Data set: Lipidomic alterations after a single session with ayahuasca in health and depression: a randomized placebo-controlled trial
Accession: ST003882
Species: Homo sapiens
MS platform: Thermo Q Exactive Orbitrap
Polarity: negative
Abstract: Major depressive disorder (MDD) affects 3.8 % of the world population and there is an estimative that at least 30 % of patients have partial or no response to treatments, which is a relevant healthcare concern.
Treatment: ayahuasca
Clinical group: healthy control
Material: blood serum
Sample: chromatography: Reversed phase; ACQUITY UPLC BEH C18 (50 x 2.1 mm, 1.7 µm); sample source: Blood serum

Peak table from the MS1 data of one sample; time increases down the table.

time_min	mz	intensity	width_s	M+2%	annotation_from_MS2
1.04	435.202	3.2e7	5	4	C23H31O8-
1.04	411.158	7.7e6	4	29
1.04	438.177	5.2e6	5	4
1.04	421.187	1.3e6	5	-
1.04	375.181	7.8e5	5	-
1.07	341.073	1.3e6	4	32
1.07	305.097	1.3e6	4	-
1.07	368.092	8.2e5	5	-
1.07	191.069	6.6e5	4	-
1.09	477.213	6.8e6	5	5
1.09	311.169	1.2e6	8	-
1.09	453.168	8.9e5	5	31
1.10	127.001	2.0e6	13	-
1.10	314.928	1.2e6	224	-
1.13	793.381	1.6e6	5	13
1.13	203.083	6.4e5	7	-
1.14	796.355	6.5e5	6	-
1.14	769.336	5.6e5	5	26
1.18	130.087	1.1e6	9	-
1.22	325.184	1.4e6	8	7
1.22	219.106	6.3e5	4	-
1.24	179.071	3.0e6	4	-
1.24	142.020	2.5e6	7	8
1.24	145.062	8.2e5	9	-	C5H9N2O3-
1.25	445.187	6.9e5	5	-
1.27	719.344	1.4e6	5	12
1.27	722.319	8.7e5	5	12
1.33	142.020	2.3e6	7	-
1.39	339.200	1.0e6	8	9
1.40	473.218	1.3e6	5	5
1.41	156.991	4.7e6	20	7
1.51	142.020	2.4e6	27	-
1.55	448.174	6.0e6	5	3
1.55	445.200	3.6e6	5	4
1.55	421.155	2.9e6	5	33
1.55	469.140	5.2e5	5	34
1.56	225.186	5.4e5	6	-	C14H25O2-
1.59	233.103	1.9e6	4	9
1.59	293.125	7.4e5	4	-
1.72	292.946	5.2e5	64	-
1.73	468.281	1.0e6	55	-
1.80	313.931	1.7e6	50	-
1.80	391.908	6.0e5	47	-
1.83	292.891	1.4e6	66	-
1.90	141.011	9.4e5	3	-
1.91	396.931	8.1e5	10	-
1.92	305.023	1.9e7	5	2
1.92	223.020	1.6e7	5	1
1.92	387.026	1.0e7	4	2
1.92	469.029	3.4e6	4	2
1.92	254.961	2.7e6	14	-
1.92	551.032	1.5e6	4	-
1.92	291.007	1.2e6	5	-
1.92	336.964	1.0e6	7	-
1.92	276.943	8.1e5	6	-
1.92	116.972	7.9e5	7	-
1.92	209.004	7.5e5	6	-
1.92	345.015	6.7e5	4	-
1.92	320.997	6.4e5	5	-
1.92	403.000	6.4e5	5	-
1.92	455.014	5.8e5	4	-
1.92	633.035	5.6e5	4	-
1.93	141.017	1.9e8	7	1
1.93	127.001	5.3e6	7	-
1.93	358.946	1.1e6	6	6
1.93	373.010	1.0e6	4	-
1.93	418.967	7.9e5	6	-
1.93	143.991	7.2e5	6	-
1.93	440.949	6.8e5	5	-
1.93	381.009	6.4e5	7	-
1.93	418.913	6.3e5	7	12
1.98	146.966	2.7e7	266	-
2.07	277.217	6.8e5	7	-
2.15	227.202	3.7e6	6	-	C14H27O2-
2.20	327.233	6.2e5	7	-
2.28	374.894	7.2e5	88	-
2.42	253.217	4.9e6	7	1
2.54	292.946	5.9e5	145	-
2.60	303.233	1.1e6	6	-
2.63	370.869	8.6e5	138	19
2.68	232.925	6.1e6	182	-
2.68	310.902	1.9e6	154	-
2.75	205.160	6.0e5	6	-
2.78	233.924	9.3e5	142	-
2.89	361.236	5.7e5	6	-
2.91	279.233	1.1e7	7	2
2.91	292.891	1.9e6	158	-
2.99	234.921	6.3e5	159	-
3.14	301.166	6.8e6	6	5
3.14	361.187	6.3e6	6	6
3.17	169.929	1.3e6	208	-
3.37	216.992	5.4e5	84	-
3.45	201.025	2.5e7	27	14
3.45	237.992	6.0e5	24	-
3.46	236.992	4.2e6	27	-
3.46	254.949	2.2e6	29	-
3.46	270.926	6.1e5	81	-
3.48	238.989	6.4e5	27	-
3.50	283.029	2.2e6	29	16
3.50	208.935	2.1e6	206	-
3.50	187.010	9.3e5	28	-
3.51	374.992	3.0e6	31	-
3.51	359.015	2.2e6	21	-
3.51	456.995	9.2e5	35	-
3.51	217.014	5.1e5	87	-
3.57	286.912	2.3e6	202	-
3.59	313.931	2.9e6	176	-
3.60	391.908	1.1e6	136	-
3.70	235.953	1.2e6	202	-
3.74	364.889	6.7e5	165	-
3.80	361.259	2.2e6	7	-	C19H37O6-
3.86	288.909	9.5e5	192	-
3.86	210.932	8.3e5	205	-
3.88	337.236	8.4e5	8	-
3.91	255.233	2.7e7	8	1
3.91	351.221	9.2e5	7	-
3.97	167.932	4.2e6	208	-
3.97	209.969	6.3e5	206	-
4.03	355.978	5.5e5	184	-
4.38	281.249	3.0e7	8	2
4.39	363.252	1.1e6	7	-
4.39	377.236	1.1e6	8	-
4.87	269.249	9.3e5	8	-
5.17	375.185	1.2e6	7	10
5.21	389.291	8.9e6	6	3
5.21	695.312	1.2e6	7	15
5.23	365.246	7.5e5	6	31
5.40	112.986	1.4e6	34	-
5.40	519.279	1.2e6	10	-
5.40	489.248	9.6e5	11	38
5.40	540.322	6.1e5	10	-
5.42	380.033	5.1e5	9	-
5.43	124.991	2.0e6	9	-
5.43	353.014	8.2e5	8	-
5.43	297.153	5.9e5	9	23
5.44	389.291	2.6e8	6	3
5.44	365.246	2.5e7	6	32
5.44	375.275	5.8e6	6	4
5.44	317.037	1.0e6	7	-
5.46	441.263	1.1e7	8	35
5.61	146.966	2.2e7	116	-
5.61	167.932	4.0e6	116	-
5.61	578.346	1.8e6	9	7
5.61	169.929	1.3e6	116	-
5.61	119.947	1.1e6	192	-
5.78	365.267	8.0e5	7	-
5.79	283.264	2.2e7	8	2
5.79	379.252	8.9e5	7	-
6.02	313.931	1.7e6	118	-
6.28	391.908	6.3e5	116	-
6.29	364.889	5.2e5	117	-
6.33	403.306	5.5e5	7	-
6.92	143.108	1.7e6	375	-	C8H15O2-
7.04	554.346	4.1e6	10	6
7.09	393.278	5.6e5	7	32
7.10	417.322	5.5e6	7	4	C23H45O6-
7.27	580.362	8.8e5	11	-
7.45	489.248	1.2e6	9	-
7.45	591.280	5.3e5	6	41
7.48	417.322	1.6e8	7	4
7.48	393.278	2.1e7	7	31
7.48	441.263	1.3e7	7	38
7.48	403.306	4.3e6	7	4
7.48	519.279	1.4e6	9	-
7.48	353.014	8.6e5	7	36
7.48	380.032	7.1e5	9	15	C16H9F3N3O3S-
7.48	618.298	6.2e5	7	20
7.49	420.297	7.9e5	7	-
7.49	540.321	6.2e5	10	-
7.51	112.986	1.4e6	62	-
7.60	391.908	5.1e5	27	-
7.62	167.932	3.2e6	33	-
7.64	169.929	1.0e6	32	-
7.92	689.558	5.7e5	4	-
8.00	546.259	2.3e6	63	-
8.14	686.569	5.9e5	45	-
8.16	547.261	8.3e5	57	-
8.25	279.233	6.0e5	53	-
8.26	761.581	5.3e5	20	-
8.27	469.284	1.2e7	85	-
8.27	519.240	1.6e6	80	47
8.27	437.276	5.3e5	47	-
8.39	491.244	7.4e5	63	-
8.44	503.213	7.9e5	7	-
8.44	506.243	7.9e5	7	-
8.45	443.247	4.8e6	6	11
8.45	479.224	1.1e6	7	51
8.52	407.282	5.7e5	55	-
8.56	459.328	6.1e5	28	-
8.57	465.043	5.3e5	23	-
8.60	112.986	2.1e6	44	-
8.60	683.594	1.0e6	50	-
8.63	390.312	2.7e6	59	-
8.66	445.354	4.2e6	6	4
8.72	601.309	9.9e5	86	-
8.72	365.266	7.2e5	46	-
8.72	603.251	7.2e5	38	-
8.73	441.263	3.0e7	68	35
8.73	389.309	1.1e7	57	-
8.73	519.279	4.0e6	68	-
8.73	470.279	2.6e6	77	-
8.73	112.986	2.3e6	44	-
8.73	489.247	1.8e6	76	-
8.73	689.558	1.7e6	21	-
8.73	661.526	9.8e5	27	-
8.73	483.264	8.4e5	64	-
8.73	372.304	8.0e5	4	-
8.73	445.258	5.7e5	40	-
8.74	468.282	4.1e7	85	-
8.74	396.348	1.3e6	6	-
8.74	547.313	7.3e5	59	-
8.74	639.264	6.7e5	6	75
8.74	375.293	5.6e5	28	-
8.76	465.307	2.9e8	69	6	C23H45O9-
8.76	493.339	5.2e6	115	-
8.76	543.285	2.7e6	62	12
8.76	669.296	1.3e6	15	24
8.76	496.312	9.9e5	54	-
8.76	539.325	8.1e5	42	-
8.76	543.229	6.6e5	44	-
8.76	585.331	6.1e5	60	-
8.77	451.292	1.8e7	70	-
8.77	405.286	8.4e6	67	2
8.77	479.322	1.2e6	85	-
8.77	690.560	9.3e5	21	-
8.78	885.550	2.7e6	6	18
8.82	517.266	7.5e5	7	-
8.84	453.288	1.3e6	62	-
8.84	853.590	9.9e5	18	-
8.84	861.550	7.0e5	6	-
8.84	775.614	6.0e5	4	-
8.90	452.295	5.2e6	68	-
8.95	465.273	1.9e6	65	-
8.98	465.263	5.5e5	22	-
9.01	465.280	1.4e6	53	-
9.01	465.571	5.4e5	6	-
9.01	615.272	5.2e5	30	-
9.02	557.300	5.9e5	87	-
9.02	507.478	5.4e5	29	-
9.03	494.341	1.7e6	112	-
9.03	564.344	1.2e6	5	-
9.09	465.335	1.1e6	52	-
9.11	556.304	1.3e6	97	-
9.26	864.575	6.6e5	20	-
9.45	473.384	6.5e5	5	-
9.76	146.966	9.6e6	79	-
9.76	167.932	1.2e6	79	-
9.78	591.280	1.3e7	3	49
9.78	615.324	1.3e7	97	21
9.78	618.299	9.6e6	3	17
9.78	555.303	3.7e6	30	-
9.78	669.296	3.2e6	3	19
9.78	639.265	1.4e6	3	45
9.78	853.591	1.1e6	4	-
9.78	775.613	8.6e5	3	-
9.78	765.287	8.1e5	3	-
9.78	741.296	7.3e5	4	-
9.78	365.267	7.2e5	3	-
9.78	801.263	6.9e5	3	-
9.78	675.291	6.4e5	3	-
9.78	697.327	6.1e5	3	-
9.78	803.263	5.6e5	5	-
9.98	643.555	8.4e5	11	36
9.99	667.600	3.7e6	14	9
9.99	582.378	1.2e6	12	-	LPC 18:0, C26H54NO7P [M+CH3COO]-
10.02	670.574	1.3e6	11	14
10.07	840.576	1.2e6	27	-
10.10	585.330	8.7e5	7	17
10.10	549.525	5.8e5	17	-
10.11	353.014	7.4e5	66	-
10.13	510.329	1.9e6	36	11
10.13	317.037	1.7e6	53	-
10.14	669.296	1.5e6	7	24
10.14	377.058	7.6e5	24	-
10.14	801.264	6.5e5	9	-
10.15	228.040	6.3e5	112	-
10.16	507.354	2.0e7	22	6	C26H51O9-
10.17	483.310	1.4e6	28	42
10.23	501.417	6.2e5	5	-
10.24	167.932	6.1e5	21	-
10.29	367.358	6.4e5	23	-
10.31	152.035	5.6e5	238	-
10.39	997.829	8.1e5	6	32
10.40	127.001	2.8e6	52	-
10.40	374.894	1.6e6	42	-
10.41	233.924	9.7e5	41	-
10.41	292.946	6.8e5	36	-
10.41	392.905	6.5e5	35	-
10.41	643.355	5.6e5	19	-
10.41	237.993	5.3e5	55	-
10.42	965.851	1.8e6	5	-
10.42	270.926	1.1e6	35	-
10.42	173.957	9.6e5	47	-
10.42	941.806	7.7e5	6	49
10.42	968.825	6.0e5	6	-
10.42	174.955	5.7e5	45	-
10.42	394.981	5.5e5	31	-
10.44	154.947	5.0e6	50	-
10.45	310.902	2.1e6	40	-
10.45	615.270	7.8e5	19	-
10.46	236.992	2.9e6	55	-
10.46	292.892	2.3e6	41	-
10.46	657.371	1.8e6	19	-
10.46	519.240	1.3e6	37	-
10.46	284.991	1.3e6	53	-
10.46	286.912	1.2e6	58	-
10.46	591.572	1.1e6	15	-
10.46	669.296	9.8e5	6	-
10.46	741.297	9.0e5	14	78
10.46	801.264	8.9e5	9	76
10.46	406.289	8.3e5	41	-
10.46	541.347	6.8e5	20	-
10.46	594.278	5.8e5	30	-
10.46	819.313	5.3e5	5	-
10.47	591.318	2.3e6	31	-
10.47	516.301	1.6e6	23	-
10.47	137.027	7.1e5	14	-
10.47	543.230	6.5e5	24	-
10.47	765.287	6.3e5	15	-
10.48	217.039	1.1e6	67	-
10.48	336.910	7.8e5	43	-
10.48	597.349	7.2e5	20	-
10.48	187.010	6.7e5	45	-
10.48	311.902	5.4e5	38	-
10.50	543.285	1.5e6	44	-
10.50	336.964	5.9e5	46	-
10.50	521.237	5.8e5	39	-
10.50	217.014	5.1e5	25	-
10.51	232.925	6.0e6	48	-
10.51	434.861	8.4e5	31	-
10.51	370.869	7.0e5	36	-
10.51	561.287	5.5e5	21	-
10.52	537.347	1.2e8	31	13
10.52	540.321	1.5e7	39	14
10.52	513.302	1.1e7	21	41
10.52	523.331	9.3e6	32	11
10.52	451.292	8.5e6	40	7
10.52	477.326	3.4e6	32	-
10.52	592.320	1.0e6	17	-
10.52	633.327	8.2e5	11	-
10.52	660.346	8.2e5	13	-
10.52	381.374	7.6e5	16	-
10.52	143.021	6.3e5	73	-
10.52	375.996	5.7e5	73	-
10.52	216.994	5.2e5	62	-
10.53	658.374	1.0e6	18	-
10.53	330.893	7.2e5	47	-
10.53	675.291	6.5e5	43	-
10.53	474.854	6.0e5	23	-
10.53	250.982	5.8e5	51	-
10.53	490.873	5.3e5	34	-
10.54	314.928	2.3e6	45	-
10.54	210.932	9.6e5	35	-
10.54	547.312	5.4e5	21	-
10.54	276.943	5.0e5	45	-
10.55	202.987	4.6e6	60	-
10.55	434.932	9.5e5	48	-
10.55	234.921	7.5e5	40	-
10.55	155.947	6.7e5	38	-
10.55	288.909	5.7e5	40	-
10.57	418.913	6.3e5	44	-
10.57	561.452	5.0e5	11	-
10.58	441.263	1.6e7	50	39
10.58	374.992	4.4e6	108	-
10.58	519.279	2.2e6	62	-
10.58	390.313	1.3e6	131	-
10.58	673.348	9.2e5	24	-
10.58	748.332	8.8e5	25	-
10.58	476.984	5.9e5	35	-
10.58	390.914	5.5e5	38	-
10.58	707.655	5.1e5	5	-
10.58	547.296	5.0e5	6	-
10.59	254.949	1.8e6	48	-
10.59	468.309	1.7e6	44	-
10.59	414.887	9.6e5	40	-
10.59	465.342	5.6e5	8	-
10.59	520.242	5.1e5	30	-
10.60	396.931	1.3e6	46	-
10.60	360.977	5.4e5	20	-
10.60	544.287	5.1e5	30	-
10.61	208.935	1.9e6	49	-
10.61	274.972	1.3e6	50	-
10.62	172.958	7.7e6	51	-
10.62	389.309	5.4e6	131	-
10.62	565.378	2.5e6	29	-
10.62	444.262	1.9e6	45	-
10.62	723.286	8.2e5	17	-
10.62	232.979	7.5e5	48	-
10.62	545.457	5.2e5	4	-
10.64	142.020	3.1e6	101	-
10.64	627.342	3.0e6	25	-
10.64	352.929	2.4e6	54	-
10.64	382.013	7.3e5	63	-
10.64	868.608	5.3e5	30	-
10.64	141.023	5.0e5	113	-
10.65	451.452	7.6e5	13	-
10.66	318.995	8.5e5	47	-
10.66	581.434	5.4e5	6	-
10.66	509.359	5.1e5	18	-
10.67	690.338	3.0e6	23	32
